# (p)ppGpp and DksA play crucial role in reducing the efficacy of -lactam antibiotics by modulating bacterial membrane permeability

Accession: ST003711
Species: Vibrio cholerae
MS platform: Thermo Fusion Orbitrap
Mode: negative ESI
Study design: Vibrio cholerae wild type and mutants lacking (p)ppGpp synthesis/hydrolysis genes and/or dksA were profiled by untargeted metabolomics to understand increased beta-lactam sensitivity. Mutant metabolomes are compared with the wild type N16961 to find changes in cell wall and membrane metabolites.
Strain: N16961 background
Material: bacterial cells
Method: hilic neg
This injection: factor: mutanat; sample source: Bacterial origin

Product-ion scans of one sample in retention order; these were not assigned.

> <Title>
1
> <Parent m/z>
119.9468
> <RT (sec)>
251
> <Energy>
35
(59.0135 100) (60.0168 7)
//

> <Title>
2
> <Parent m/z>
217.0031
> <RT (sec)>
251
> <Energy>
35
(55.2898 10) (59.0135 100)
(65.2628 8) (66.6688 9)
(69.1270 9) (74.1464 9)
(74.5432 10) (80.3531 9)
(106.1957 10) (124.2371 8)
(146.2951 10) (173.5563 17)
(174.9922 28) (180.3824 8)
//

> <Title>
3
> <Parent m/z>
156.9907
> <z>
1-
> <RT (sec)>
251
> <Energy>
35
(59.0135 100)
//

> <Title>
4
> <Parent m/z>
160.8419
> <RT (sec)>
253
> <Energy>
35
(59.0135 26) (96.0391 18)
(116.9282 28) (140.8605 17)
(160.8416 100)
//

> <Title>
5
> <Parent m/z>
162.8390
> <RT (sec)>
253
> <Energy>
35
(50.5349 22) (55.4307 19)
(61.9879 43) (71.6625 22)
(72.8493 20) (83.4418 22)
(91.1155 21) (95.1542 19)
(101.6420 25) (162.8386 100)
//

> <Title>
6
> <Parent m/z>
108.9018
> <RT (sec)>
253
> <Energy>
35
(50.9179 90) (54.6554 93)
(60.6825 91) (66.5056 91)
(72.7766 100) (81.2579 79)
(106.5181 96)
//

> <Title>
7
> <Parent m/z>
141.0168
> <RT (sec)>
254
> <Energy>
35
(59.0135 100)
//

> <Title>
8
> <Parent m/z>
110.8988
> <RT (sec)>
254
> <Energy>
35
(53.4192 98) (59.7912 97)
(59.8646 89) (70.7515 99)
(102.5637 100)
//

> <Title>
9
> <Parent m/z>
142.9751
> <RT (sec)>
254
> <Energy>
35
(59.0135 100)
//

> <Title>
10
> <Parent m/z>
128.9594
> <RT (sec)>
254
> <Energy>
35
(79.9318 93) (81.8811 96)
(115.9906 92) (116.8141 93)
(126.4271 100)
//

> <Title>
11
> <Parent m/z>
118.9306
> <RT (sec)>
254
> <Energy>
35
(59.0135 100)
//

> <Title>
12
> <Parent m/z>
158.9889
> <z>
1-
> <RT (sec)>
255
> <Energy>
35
(59.0135 100) (61.0176 6)
//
